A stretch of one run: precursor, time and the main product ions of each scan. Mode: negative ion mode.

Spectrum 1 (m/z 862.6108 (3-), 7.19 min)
256.7172 62
435.0213 100

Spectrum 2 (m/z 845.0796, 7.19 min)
60.9263 20
68.0369 11
78.9581 22
168.0425 16
224.0699 19
275.2030 96
276.2050 17
301.2179 100
302.2213 20
453.1624 13
702.3351 21
744.5181 14
845.0739 30

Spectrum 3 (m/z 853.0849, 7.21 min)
78.9580 30
96.9689 8
148.0587 4
152.9956 17
169.8449 4
194.1502 4
213.0141 7
218.9654 18
223.0025 4
241.0118 42
277.2177 100
277.2502 8
413.2138 5
575.2634 8
853.0950 36

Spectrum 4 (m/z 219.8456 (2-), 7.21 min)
129.8663 1
159.8930 1
160.8416 9
166.8659 1
184.8756 1
201.8349 2
201.8803 1
202.8869 2
215.6043 2
219.8455 100

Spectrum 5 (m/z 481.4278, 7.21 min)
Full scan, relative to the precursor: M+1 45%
59.0128 100
73.9673 6
115.9513 6
147.8524 6
152.9950 19
247.7495 6
420.9914 7
440.9927 15
461.0032 23
481.4247 55

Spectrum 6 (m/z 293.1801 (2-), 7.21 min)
60.7987 2
96.9592 52
116.8716 1
121.4889 1
164.8360 1
193.1597 1
215.5339 2
215.5591 10
233.0036 1
244.9835 2
252.9874 5
272.9955 4
293.1798 100

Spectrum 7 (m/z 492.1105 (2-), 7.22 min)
57.4759 6
60.7972 20
67.9004 8
85.1495 7
140.5526 7
166.8662 8
202.8446 9
202.8871 17
215.5282 34
215.5545 52
217.8663 11
220.8535 100
251.2145 8
306.5226 6
408.4371 7
422.0468 8
456.1328 53

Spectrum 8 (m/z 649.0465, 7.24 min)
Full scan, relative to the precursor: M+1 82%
56.0221 1
67.9703 1
70.0066 1
173.9218 1
213.0152 2
215.9192 9
215.9456 6
367.0218 2
435.0229 19
435.0847 2
564.1979 1
580.0500 2
629.0369 3
629.1503 1
649.0462 100

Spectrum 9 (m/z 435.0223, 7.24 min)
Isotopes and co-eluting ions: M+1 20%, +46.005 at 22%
152.9951 1
218.9250 2
327.0079 3
347.0115 2
415.0200 3
435.0235 100

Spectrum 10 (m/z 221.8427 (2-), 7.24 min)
60.9283 1
154.9919 1
161.8934 1
162.8386 15
176.8364 3
177.0338 1
184.8763 1
186.8732 1
201.8800 1
202.8866 1
203.8320 2
203.8758 1
204.8835 1
219.8456 1
221.8425 100
239.8524 1

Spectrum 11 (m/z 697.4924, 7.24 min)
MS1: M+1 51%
81.9959 8
125.0965 100
169.0850 8
187.0974 63
215.7684 40
243.1240 14
261.1344 17
283.2662 29
431.2340 11
527.3979 13
543.7370 8
697.4859 15

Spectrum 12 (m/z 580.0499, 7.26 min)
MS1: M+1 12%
200.9026 1
275.8735 1
367.0349 6
491.0465 2
559.0385 2
560.0428 2
580.0504 100

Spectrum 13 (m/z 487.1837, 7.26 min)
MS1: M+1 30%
60.9306 9
73.0398 68
143.8357 6
173.0582 9
203.8358 8
259.1068 100
276.3019 6
276.7626 6
301.7025 13
455.4797 6
487.1844 63

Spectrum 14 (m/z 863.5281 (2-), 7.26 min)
218.9931 100
367.0150 33
435.0175 67
580.0519 39
601.3196 22
630.0367 22
649.0481 24
807.9135 24
995.1450 26
1447.8325 26
1649.3840 24

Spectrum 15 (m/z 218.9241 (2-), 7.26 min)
53.9254 4
60.9288 8
96.4845 5
129.8662 7
132.9905 5
142.9908 5
158.6727 5
158.8932 6
159.8937 4
160.8415 100
170.9871 14
174.9897 23
175.0365 6
178.9924 17
179.0101 4
184.8761 12
190.9921 11
198.9817 14
198.9995 26
199.0172 5
201.8345 17
202.8871 12

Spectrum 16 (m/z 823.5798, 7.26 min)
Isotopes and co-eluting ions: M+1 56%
60.9235 18
60.9269 19
62.0443 8
309.2800 100
702.2010 17
773.4572 12
823.5778 40

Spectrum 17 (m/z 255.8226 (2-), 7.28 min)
215.8371 2
219.8455 100

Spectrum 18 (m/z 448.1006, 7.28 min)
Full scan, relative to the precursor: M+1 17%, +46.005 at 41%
162.8384 8
164.8356 100
218.1204 3
448.1009 39

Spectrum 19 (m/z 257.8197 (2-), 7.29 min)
219.8455 49
221.8425 100
257.8199 3

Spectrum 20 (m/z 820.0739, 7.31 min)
59.0129 5
59.9530 5
78.9582 7
164.0167 5
275.2024 50
277.2179 100
277.2505 7
820.0733 35

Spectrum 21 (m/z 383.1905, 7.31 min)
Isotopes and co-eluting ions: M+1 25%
60.9278 4
83.0495 3
84.9377 10
99.9249 47
100.9253 2
100.9326 15
115.9198 19
116.9277 100
117.9355 3
253.2538 2
314.9865 2
339.2010 4
353.1800 3
371.1907 3
383.1900 87

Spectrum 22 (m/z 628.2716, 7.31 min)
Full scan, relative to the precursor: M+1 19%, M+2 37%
60.9316 4
68.8933 3
96.1135 4
109.9482 3
110.1119 3
125.8729 3
160.8423 12
162.8385 100
209.9848 3
215.0263 51
215.0465 5
359.4353 3
628.2737 31

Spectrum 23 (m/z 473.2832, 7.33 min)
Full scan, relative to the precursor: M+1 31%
78.0215 1
160.8423 1
162.8387 24
163.8391 2
164.8366 6
205.1600 4
215.9740 13
227.0706 1
337.9265 1
432.9897 1
473.2835 100

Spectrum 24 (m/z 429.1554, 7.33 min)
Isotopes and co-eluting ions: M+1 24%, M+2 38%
60.9278 2
144.8709 5
161.8935 7
162.8930 100
283.2645 3
341.2155 3
429.1553 77

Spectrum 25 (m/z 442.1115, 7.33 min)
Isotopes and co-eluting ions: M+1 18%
96.9593 5
158.8144 2
158.8463 100
160.8418 3
215.8540 5
215.8807 3
407.1428 3
442.1111 39

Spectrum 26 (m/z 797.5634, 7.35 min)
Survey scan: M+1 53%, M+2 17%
96.9590 3
169.0201 2
283.2648 100
513.2891 8
797.5633 47

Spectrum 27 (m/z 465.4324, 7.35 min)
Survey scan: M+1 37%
60.9087 1
96.9595 2
146.9377 1
162.8372 1
215.0689 1
215.0906 8
337.1854 1
429.9957 1
465.4317 100

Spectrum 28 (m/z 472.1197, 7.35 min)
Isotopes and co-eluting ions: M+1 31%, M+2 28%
160.8416 4
162.8387 100
437.1514 2
472.1199 34

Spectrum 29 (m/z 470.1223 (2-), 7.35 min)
59.0128 2
127.8696 3
128.8772 2
160.8416 100
215.6764 6
411.1354 8
435.1544 2
470.1212 34

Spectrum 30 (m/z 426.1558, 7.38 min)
96.9589 3
99.9246 2
141.8672 2
158.8926 11
159.8934 100
216.0216 10
363.3646 3
426.1561 83

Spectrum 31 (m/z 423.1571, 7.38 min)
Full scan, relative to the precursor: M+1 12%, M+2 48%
156.8943 100
216.0186 7
423.1570 80

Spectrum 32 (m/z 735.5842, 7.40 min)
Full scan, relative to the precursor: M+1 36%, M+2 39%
60.6461 17
60.6491 20
90.1825 14
95.6086 15
95.7746 14
105.9545 14
112.3886 15
129.0949 15
176.5387 15
197.4088 16
217.2483 100
353.4644 15
370.6208 16

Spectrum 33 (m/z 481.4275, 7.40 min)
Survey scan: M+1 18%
51.9170 3
59.0128 100
78.9580 5
125.8718 8
127.8693 6
152.9953 22
156.8944 6
211.0755 5
227.1072 3
275.9282 3
352.2418 4
409.3097 19
419.4256 12
420.9928 4
421.4034 6
423.3886 3
440.9933 7
449.1725 4
460.9999 12
462.0008 3
463.4202 16
481.4267 96

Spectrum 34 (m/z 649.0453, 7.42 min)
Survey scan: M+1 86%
60.9271 3
60.9303 2
64.0753 2
75.8864 1
133.8627 2
147.1559 1
213.0150 4
347.0129 3
387.0279 2
435.0227 19
473.2815 1
580.0552 2
582.7269 2
629.0359 3
649.0459 100

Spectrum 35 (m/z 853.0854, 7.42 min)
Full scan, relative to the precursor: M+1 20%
60.9260 30
78.9580 14
92.0202 10
137.1626 10
152.9942 13
200.0708 11
241.0124 29
277.2182 29
279.2334 26
301.7075 29
468.9732 17
703.2300 19
853.0885 100

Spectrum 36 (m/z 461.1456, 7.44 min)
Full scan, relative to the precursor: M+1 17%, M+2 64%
117.9407 4
118.9258 3
161.8939 4
162.8930 87
215.1504 8
215.1758 41
216.0734 3
288.9336 3
352.9892 4
420.9878 8
429.0894 6
429.1555 100
440.9973 12

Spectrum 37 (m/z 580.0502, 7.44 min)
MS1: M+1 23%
60.9284 2
60.9315 1
64.9860 1
70.0419 1
367.0359 9
413.9990 1
491.0435 1
521.4581 3
522.4580 2
559.0366 2
560.0418 1
561.4904 1
580.0504 100

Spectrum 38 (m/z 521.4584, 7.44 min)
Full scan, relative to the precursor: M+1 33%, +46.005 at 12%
72.0206 4
73.0283 4
132.9489 3
216.8524 19
449.4431 4
465.4291 5
481.0080 3
501.0144 9
503.4441 10
521.4572 100

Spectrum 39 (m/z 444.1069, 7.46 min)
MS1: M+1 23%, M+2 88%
160.8417 100
215.8264 3
409.1380 3
444.1070 33

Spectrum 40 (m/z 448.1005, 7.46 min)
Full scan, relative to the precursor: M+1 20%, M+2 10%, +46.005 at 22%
162.8386 7
164.8357 100
411.1349 2
448.1014 35

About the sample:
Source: Danio rerio
Instrument: Thermo Q Exactive HF-X Orbitrap
Sample: material: muscle; genotype: tango2 mutant; time: 4 weeks; method: reversed phase C18, positive/negative switching, lipidomics; chromatography: Reversed phase; ACQUITY UPLC BEH C18 (100 x 2.1mm,1.7um)
Dataset: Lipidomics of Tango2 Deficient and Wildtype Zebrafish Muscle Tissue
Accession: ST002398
